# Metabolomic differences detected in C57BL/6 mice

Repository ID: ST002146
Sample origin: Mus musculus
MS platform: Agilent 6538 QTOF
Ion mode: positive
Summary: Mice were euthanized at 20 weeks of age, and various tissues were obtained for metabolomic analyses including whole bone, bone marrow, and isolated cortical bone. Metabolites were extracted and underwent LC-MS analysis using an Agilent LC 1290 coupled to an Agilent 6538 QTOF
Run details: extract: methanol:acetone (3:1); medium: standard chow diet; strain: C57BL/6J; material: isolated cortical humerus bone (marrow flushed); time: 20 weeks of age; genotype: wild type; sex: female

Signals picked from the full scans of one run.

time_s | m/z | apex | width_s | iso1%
1401 | 1090.728 | 1.8e3 | 15 | -
1401 | 930.776 | 1.6e3 | 68 | -
1401 | 982.756 | 1.5e3 | 12 | -
1401 | 568.886 | 1.3e3 | 18 | -
1402 | 1074.744 | 2.7e3 | 95 | -
1402 | 190.039 | 1.6e3 | 26 | -
1403 | 422.875 | 4.5e3 | 104 | -
1403 | 269.991 | 2.0e3 | 35 | -
1403 | 1024.727 | 1.8e3 | 42 | -
1403 | 745.845 | 1.3e3 | 46 | -
1403 | 788.866 | 1.2e3 | 12 | -
1403 | 976.814 | 1.1e3 | 14 | -
1405 | 126.089 | 2.2e3 | 63 | -
1405 | 126.973 | 2.2e3 | 22 | -
1405 | 1253.698 | 1.2e3 | 20 | -
1406 | 1092.724 | 1.7e3 | 8 | -
1406 | 1072.786 | 1.6e3 | 42 | -
1406 | 163.130 | 1.4e3 | 25 | -
1408 | 761.820 | 2.2e3 | 46 | -
1408 | 189.010 | 1.6e3 | 15 | -
1408 | 369.258 | 1.6e3 | 29 | -
1408 | 664.874 | 1.4e3 | 11 | -
1408 | 982.783 | 1.3e3 | 20 | -
1408 | 333.144 | 1.2e3 | 8 | -
1408 | 969.786 | 1.2e3 | 33 | -
1408 | 267.113 | 1.2e3 | 27 | -
1408 | 1044.792 | 1.2e3 | 20 | -
1409 | 922.800 | 3.3e3 | 97 | -
1409 | 1210.718 | 2.3e3 | 93 | 49
1409 | 462.862 | 1.9e3 | 16 | -
1409 | 1212.746 | 1.9e3 | 54 | -
1409 | 820.772 | 1.8e3 | 11 | -
1409 | 1440.677 | 1.7e3 | 76 | -
1409 | 1270.688 | 1.4e3 | 8 | -
1409 | 291.116 | 1.4e3 | 25 | -
1409 | 1140.770 | 1.3e3 | 11 | -
1409 | 1075.754 | 1.2e3 | 44 | -
1410 | 839.831 | 4.5e3 | 90 | -
1410 | 116.102 | 2.3e3 | 23 | -
1410 | 228.954 | 2.3e3 | 19 | -
1410 | 820.762 | 2.1e3 | 8 | -
1410 | 616.804 | 1.6e3 | 26 | -
1410 | 927.814 | 1.5e3 | 31 | -
1410 | 198.993 | 1.3e3 | 18 | -
1410 | 949.820 | 1.1e3 | 16 | -
1412 | 990.787 | 3.1e3 | 76 | -
1412 | 394.876 | 1.8e3 | 8 | -
1412 | 705.573 | 1.8e3 | 76 | -
1412 | 153.116 | 1.6e3 | 7 | -
1412 | 240.171 | 1.6e3 | 19 | -
1412 | 324.322 | 1.3e3 | 31 | -
1412 | 813.832 | 1.3e3 | 18 | -
1413 | 162.996 | 3.8e3 | 12 | -
1413 | 1102.744 | 2.3e3 | 86 | -
1413 | 867.804 | 1.7e3 | 25 | -
1413 | 1007.772 | 1.5e3 | 61 | -
1414 | 404.905 | 6.6e3 | 16 | -
1414 | 107.965 | 4.7e3 | 18 | -
1414 | 1006.756 | 3.1e3 | 102 | -
1414 | 1076.763 | 1.8e3 | 46 | -
1414 | 709.819 | 1.4e3 | 16 | -
1414 | 1280.722 | 1.4e3 | 31 | -
1414 | 121.964 | 1.3e3 | 37 | -
1414 | 939.776 | 1.2e3 | 19 | -
1414 | 463.296 | 1.2e3 | 35 | -
1416 | 1090.718 | 1.9e3 | 71 | 53
1416 | 119.123 | 1.5e3 | 14 | -
1416 | 1118.745 | 1.2e3 | 23 | -
1417 | 1100.748 | 5.1e3 | 93 | -
1417 | 1022.731 | 2.6e3 | 78 | -
1417 | 804.829 | 2.3e3 | 59 | -
1417 | 300.983 | 1.4e3 | 10 | -
1417 | 998.764 | 1.4e3 | 59 | -
1418 | 1304.704 | 3.1e3 | 76 | 39
1418 | 1033.767 | 2.4e3 | 61 | -
1418 | 282.271 | 2.2e3 | 22 | -
1418 | 1247.753 | 1.7e3 | 75 | -
1418 | 908.819 | 1.6e3 | 89 | -
1418 | 1508.666 | 1.4e3 | 82 | -
1418 | 641.825 | 1.4e3 | 15 | -
1418 | 1017.793 | 1.3e3 | 38 | -
1420 | 515.882 | 2.9e3 | 40 | -
1420 | 651.855 | 2.9e3 | 119 | -
1420 | 228.949 | 2.8e3 | 34 | -
1420 | 1004.808 | 1.8e3 | 52 | -
1420 | 447.283 | 1.5e3 | 67 | -
1420 | 745.855 | 1.5e3 | 30 | -
1420 | 1356.716 | 1.5e3 | 33 | -
1420 | 1085.791 | 1.3e3 | 18 | -
1420 | 799.814 | 1.2e3 | 10 | -
1420 | 172.089 | 1.1e3 | 8 | -
1420 | 1202.708 | 1.1e3 | 27 | -
1421 | 694.824 | 4.7e3 | 101 | -
1421 | 1382.721 | 4.0e3 | 52 | -
1421 | 295.087 | 2.8e3 | 11 | -
1421 | 833.806 | 1.8e3 | 11 | -
1421 | 1262.730 | 1.7e3 | 64 | -
1421 | 338.337 | 1.6e3 | 48 | -
1421 | 664.874 | 1.6e3 | 16 | -
1421 | 949.807 | 1.5e3 | 16 | -
1421 | 650.852 | 1.3e3 | 31 | -
1421 | 970.781 | 1.1e3 | 14 | -
1421 | 388.935 | 1.1e3 | 22 | -
1423 | 1016.789 | 4.4e3 | 82 | -
1423 | 1450.707 | 2.4e3 | 50 | -
1423 | 530.855 | 2.4e3 | 14 | -
1423 | 389.250 | 2.4e3 | 10 | -
1423 | 499.894 | 2.3e3 | 14 | -
1423 | 231.058 | 2.1e3 | 34 | -
1423 | 682.803 | 2.0e3 | 14 | -
1423 | 736.840 | 1.8e3 | 18 | -
1423 | 126.093 | 1.8e3 | 20 | -
1423 | 1112.777 | 1.4e3 | 87 | -
1423 | 1330.721 | 1.2e3 | 35 | -
1423 | 961.808 | 1.2e3 | 23 | -
1424 | 1236.719 | 3.8e3 | 83 | -
1424 | 499.901 | 2.6e3 | 11 | -
1424 | 1008.786 | 2.1e3 | 108 | -
1424 | 867.805 | 1.9e3 | 35 | -
1424 | 1356.723 | 1.8e3 | 29 | -
1424 | 1169.740 | 1.8e3 | 87 | -
1424 | 1518.693 | 1.6e3 | 42 | -
1424 | 893.814 | 1.3e3 | 26 | -
1424 | 765.828 | 1.2e3 | 7 | -
1424 | 1134.739 | 1.2e3 | 25 | -
1424 | 310.303 | 1.1e3 | 10 | -
1425 | 880.817 | 5.3e3 | 90 | -
1425 | 812.830 | 4.8e3 | 91 | -
1425 | 116.106 | 2.7e3 | 12 | -
1425 | 965.782 | 2.4e3 | 83 | -
1425 | 840.833 | 2.4e3 | 65 | -
1425 | 772.841 | 2.3e3 | 49 | -
1425 | 732.862 | 2.1e3 | 76 | -
1425 | 859.823 | 1.4e3 | 41 | -
1425 | 1383.722 | 1.4e3 | 72 | -
1425 | 392.930 | 1.3e3 | 30 | -
1425 | 1143.745 | 1.3e3 | 22 | -
1427 | 1032.759 | 6.5e3 | 80 | -
1427 | 1314.732 | 4.6e3 | 52 | 27
1427 | 948.803 | 4.5e3 | 86 | -
1427 | 940.798 | 2.8e3 | 42 | -
1427 | 872.820 | 2.6e3 | 68 | -
1427 | 901.801 | 2.2e3 | 40 | -
1427 | 1194.746 | 2.0e3 | 91 | -
1427 | 1037.773 | 1.9e3 | 41 | -
1427 | 1092.715 | 1.4e3 | 46 | -
1427 | 199.125 | 1.3e3 | 42 | -
1427 | 1105.762 | 1.3e3 | 26 | -
1427 | 1140.792 | 1.2e3 | 19 | -
1428 | 1168.733 | 4.8e3 | 87 | -
1428 | 762.809 | 4.8e3 | 104 | -
1428 | 898.784 | 3.5e3 | 89 | -
1428 | 1084.776 | 3.4e3 | 87 | -
1428 | 447.901 | 2.7e3 | 11 | -
1428 | 1170.733 | 2.4e3 | 69 | -
1428 | 116.102 | 2.4e3 | 26 | -
1428 | 1043.791 | 2.3e3 | 75 | -
1428 | 149.110 | 2.2e3 | 54 | -
1428 | 1101.753 | 1.9e3 | 79 | -
1428 | 269.991 | 1.9e3 | 34 | -
1428 | 1179.766 | 1.8e3 | 75 | 71
1428 | 1346.691 | 1.7e3 | 64 | -
1428 | 924.808 | 1.3e3 | 11 | -
1428 | 1118.761 | 1.2e3 | 20 | 74
1428 | 1063.778 | 1.2e3 | 22 | -
1428 | 1398.708 | 1.2e3 | 18 | -
1429 | 354.892 | 3.8e3 | 46 | -
1429 | 830.796 | 3.6e3 | 108 | -
1429 | 995.799 | 1.6e3 | 23 | -
1429 | 1208.766 | 1.3e3 | 78 | -
1429 | 1362.660 | 1.2e3 | 31 | -
1431 | 1246.746 | 6.6e3 | 61 | -
1431 | 1220.750 | 2.6e3 | 60 | -
1431 | 800.848 | 2.2e3 | 56 | -
1431 | 772.850 | 2.0e3 | 44 | -
1431 | 774.872 | 1.8e3 | 42 | -
1431 | 709.810 | 1.7e3 | 48 | -
1431 | 677.859 | 1.5e3 | 64 | -
1431 | 950.846 | 1.4e3 | 16 | -
1431 | 1414.673 | 1.4e3 | 31 | -
1431 | 1306.706 | 1.3e3 | 68 | -
1431 | 871.795 | 1.3e3 | 18 | -
1431 | 1373.702 | 1.2e3 | 35 | 114
1431 | 1154.799 | 1.2e3 | 80 | -
1431 | 834.826 | 1.2e3 | 8 | -
1432 | 966.771 | 3.1e3 | 94 | -
1432 | 1111.777 | 2.3e3 | 60 | -
1432 | 804.838 | 2.1e3 | 22 | -
1432 | 1144.761 | 2.0e3 | 30 | -
1432 | 842.860 | 1.5e3 | 31 | -
1432 | 969.796 | 1.3e3 | 23 | -
1432 | 1139.750 | 1.1e3 | 33 | -
1433 | 1034.758 | 2.6e3 | 94 | -
1433 | 159.965 | 2.0e3 | 61 | -
1433 | 1238.717 | 1.9e3 | 93 | -
1433 | 1076.780 | 1.9e3 | 34 | -
1433 | 596.886 | 1.7e3 | 26 | -
1433 | 369.252 | 1.6e3 | 12 | -
1433 | 1071.767 | 1.5e3 | 20 | -
1433 | 969.780 | 1.4e3 | 14 | -
1433 | 1024.769 | 1.4e3 | 12 | -
1433 | 1228.731 | 1.2e3 | 11 | -
1435 | 1152.763 | 3.2e3 | 75 | 28
1435 | 245.133 | 3.2e3 | 10 | -
1435 | 940.807 | 2.5e3 | 48 | -
1435 | 734.812 | 2.2e3 | 11 | -
1435 | 1046.797 | 1.1e3 | 11 | -
1436 | 935.792 | 1.8e3 | 20 | -
1436 | 163.125 | 1.7e3 | 10 | -
1436 | 882.853 | 1.6e3 | 121 | -
1436 | 1003.781 | 1.6e3 | 76 | -
1436 | 1237.726 | 1.5e3 | 82 | -
1436 | 1331.724 | 1.4e3 | 78 | -
1436 | 1072.802 | 1.3e3 | 16 | -
1438 | 1044.795 | 1.4e3 | 48 | -
1438 | 364.927 | 1.4e3 | 12 | -
1438 | 668.862 | 1.1e3 | 15 | -
1439 | 162.996 | 4.2e3 | 10 | -
1439 | 1372.693 | 2.7e3 | 57 | -
1439 | 814.864 | 1.9e3 | 75 | -
1439 | 776.790 | 1.4e3 | 19 | -
1439 | 288.150 | 1.3e3 | 37 | -
1439 | 1116.733 | 1.2e3 | 27 | -
1440 | 490.861 | 3.2e3 | 33 | -
1440 | 1024.733 | 1.6e3 | 14 | -
1440 | 462.862 | 1.5e3 | 10 | -
1440 | 274.058 | 1.3e3 | 11 | -
1442 | 282.277 | 2.5e3 | 40 | -
1442 | 231.053 | 2.4e3 | 16 | -
1442 | 704.861 | 1.7e3 | 29 | -
1442 | 664.883 | 1.6e3 | 33 | -
1442 | 596.894 | 1.6e3 | 57 | -
1442 | 530.847 | 1.4e3 | 15 | -
1442 | 1253.706 | 1.4e3 | 30 | -
1442 | 970.794 | 1.1e3 | 20 | -
1442 | 813.842 | 1.1e3 | 15 | -
1442 | 949.800 | 1.1e3 | 8 | -
1443 | 116.106 | 1.9e3 | 20 | -
1443 | 379.907 | 1.8e3 | 15 | -
1443 | 1085.782 | 1.7e3 | 14 | -
1443 | 1007.757 | 1.2e3 | 14 | -
1444 | 1305.722 | 1.2e3 | 19 | -
1446 | 666.822 | 2.8e3 | 52 | -
1446 | 213.139 | 2.1e3 | 7 | -
1446 | 530.855 | 1.6e3 | 20 | -
1446 | 799.824 | 1.2e3 | 8 | -
1446 | 1143.754 | 1.1e3 | 12 | -
1447 | 228.954 | 2.4e3 | 35 | -
1447 | 369.258 | 2.0e3 | 31 | -
1447 | 888.788 | 1.3e3 | 16 | -
1447 | 315.181 | 1.3e3 | 11 | -
1447 | 514.879 | 1.2e3 | 10 | -
1448 | 802.788 | 2.2e3 | 16 | -
1448 | 1372.690 | 2.0e3 | 37 | -
1448 | 240.230 | 1.8e3 | 15 | -
1448 | 736.840 | 1.3e3 | 11 | -
1448 | 1029.787 | 1.2e3 | 12 | -
1450 | 126.969 | 1.9e3 | 20 | -
1450 | 310.303 | 1.8e3 | 20 | -
1450 | 1033.762 | 1.7e3 | 12 | -
1450 | 829.804 | 1.5e3 | 15 | -
1450 | 410.854 | 1.4e3 | 34 | -
1450 | 397.285 | 1.2e3 | 27 | -
1450 | 969.788 | 1.1e3 | 22 | -
1451 | 777.808 | 1.4e3 | 8 | -
1453 | 734.812 | 1.8e3 | 11 | -
1453 | 609.871 | 1.3e3 | 25 | -
1454 | 379.913 | 1.9e3 | 29 | -
1454 | 406.944 | 1.6e3 | 26 | -
1454 | 610.910 | 1.5e3 | 20 | -
1454 | 752.776 | 1.3e3 | 25 | -
1454 | 706.885 | 1.2e3 | 11 | -
1454 | 385.287 | 1.1e3 | 27 | -
1454 | 570.911 | 1.1e3 | 33 | -
1455 | 198.121 | 4.0e3 | 14 | -
1455 | 268.257 | 2.6e3 | 119 | -
1455 | 282.271 | 2.4e3 | 29 | -
1455 | 228.949 | 2.1e3 | 14 | -
1455 | 718.835 | 2.0e3 | 38 | -
1455 | 118.968 | 1.2e3 | 44 | -
1457 | 213.144 | 2.6e3 | 18 | -
1457 | 161.106 | 2.1e3 | 14 | -
1457 | 1072.790 | 1.8e3 | 29 | -
1457 | 502.923 | 1.5e3 | 23 | -
1457 | 1160.705 | 1.2e3 | 18 | -
1457 | 229.138 | 1.2e3 | 15 | -
1457 | 410.847 | 1.2e3 | 12 | -
1458 | 231.058 | 2.3e3 | 20 | -
1458 | 870.784 | 2.2e3 | 26 | -
1458 | 804.838 | 1.3e3 | 38 | -
1458 | 668.862 | 1.1e3 | 16 | -
1459 | 116.102 | 1.8e3 | 20 | -
1459 | 693.843 | 1.5e3 | 15 | -
1459 | 291.116 | 1.4e3 | 26 | -
1459 | 177.144 | 1.4e3 | 26 | -
1459 | 144.133 | 1.3e3 | 29 | -
1459 | 367.030 | 1.1e3 | 7 | -
1461 | 165.139 | 2.0e3 | 52 | -
1461 | 557.866 | 1.3e3 | 29 | -
1462 | 354.892 | 2.0e3 | 35 | -
1462 | 311.002 | 1.7e3 | 84 | -
1463 | 189.134 | 1.9e3 | 69 | -
1463 | 709.819 | 1.1e3 | 20 | -
1463 | 1090.711 | 1.1e3 | 12 | -
1465 | 126.089 | 1.7e3 | 30 | -
1465 | 291.110 | 1.6e3 | 10 | -
1465 | 149.115 | 1.4e3 | 12 | -
1466 | 447.901 | 3.4e3 | 27 | -
1466 | 786.826 | 2.2e3 | 27 | -
1466 | 446.879 | 1.6e3 | 14 | -
1467 | 651.864 | 2.2e3 | 8 | -
1467 | 184.108 | 1.1e3 | 30 | -
1469 | 761.820 | 1.3e3 | 19 | -
1469 | 693.843 | 1.2e3 | 10 | -
1472 | 162.992 | 5.3e3 | 56 | -
1472 | 499.894 | 2.1e3 | 23 | -
1472 | 610.902 | 1.5e3 | 22 | -
1473 | 231.053 | 2.5e3 | 25 | -
1473 | 190.039 | 1.9e3 | 37 | -
1473 | 252.959 | 1.9e3 | 27 | -
1473 | 387.229 | 1.5e3 | 48 | -
1473 | 502.923 | 1.4e3 | 18 | -
1473 | 1076.766 | 1.3e3 | 15 | -
1474 | 269.985 | 2.4e3 | 20 | -
1474 | 241.039 | 1.5e3 | 7 | -
1474 | 144.137 | 1.1e3 | 23 | -
1476 | 329.188 | 1.5e3 | 7 | -
1476 | 514.872 | 1.2e3 | 20 | -
1476 | 704.861 | 1.1e3 | 18 | -
1477 | 215.124 | 2.4e3 | 15 | -
1477 | 163.125 | 1.7e3 | 38 | -
1477 | 940.796 | 1.3e3 | 14 | -
1477 | 1004.816 | 1.2e3 | 34 | 56
1478 | 315.181 | 1.2e3 | 16 | -
1480 | 708.800 | 1.3e3 | 27 | -
1480 | 190.155 | 1.1e3 | 23 | -
1481 | 734.802 | 1.8e3 | 18 | -
1481 | 165.135 | 1.4e3 | 8 | -
1481 | 777.799 | 1.3e3 | 34 | -
1481 | 829.814 | 1.2e3 | 8 | -
1481 | 172.984 | 1.1e3 | 19 | -
1482 | 718.826 | 1.9e3 | 11 | -
1482 | 447.283 | 1.1e3 | 11 | -
1484 | 161.013 | 2.3e3 | 12 | -
1484 | 149.110 | 1.6e3 | 12 | -
1484 | 355.141 | 1.1e3 | 16 | -
1485 | 215.119 | 2.7e3 | 11 | -
1487 | 106.952 | 2.9e3 | 10 | -
1487 | 666.804 | 2.1e3 | 11 | -
1487 | 368.417 | 1.2e3 | 23 | -
1491 | 282.277 | 2.0e3 | 14 | -
